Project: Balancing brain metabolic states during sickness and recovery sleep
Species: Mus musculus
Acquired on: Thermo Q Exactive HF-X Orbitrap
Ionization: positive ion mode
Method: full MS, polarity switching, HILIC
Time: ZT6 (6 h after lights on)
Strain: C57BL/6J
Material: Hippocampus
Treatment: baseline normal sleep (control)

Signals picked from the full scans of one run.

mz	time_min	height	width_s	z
378.132	7.26	3.0e5	9	-
75.075	7.28	2.6e6	3	-
121.081	7.28	2.1e6	4	-
155.010	7.28	8.4e5	7	-
122.073	7.30	9.6e5	6	-
240.109	7.31	7.3e5	12	-
327.158	7.33	2.3e6	10	-
117.067	7.33	1.2e6	11	-
194.048	7.33	2.9e5	10	-
116.081	7.35	3.2e6	6	1
333.172	7.35	1.2e6	11	-
237.147	7.35	1.0e6	8	-
231.134	7.35	7.9e5	9	-
116.077	7.35	7.3e5	5	-
116.076	7.35	5.0e5	7	-
116.048	7.35	4.3e5	9	-
104.107	7.35	3.4e5	12	-
116.068	7.37	2.1e6	7	-
121.087	7.37	1.8e6	9	1
116.063	7.37	5.0e5	8	-
157.097	7.37	4.6e5	11	-
163.111	7.37	3.0e5	10	-
170.092	7.41	3.7e6	5	1
198.089	7.41	1.9e6	16	-
328.161	7.41	3.0e5	10	-
231.170	7.43	3.9e6	11	1
134.117	7.43	1.7e6	11	-
190.144	7.43	1.1e6	11	-
445.164	7.43	3.0e5	17	-
141.999	7.46	1.4e6	7	-
100.076	7.46	1.1e6	19	-
164.995	7.46	3.7e5	8	-
230.042	7.46	3.3e5	9	-
146.081	7.48	5.8e6	6	1
163.116	7.48	1.7e6	6	-
213.015	7.48	6.7e5	8	-
199.036	7.52	2.3e6	5	-
160.133	7.54	1.7e6	6	-
192.065	7.54	1.1e6	10	1
147.076	7.54	4.1e5	16	-
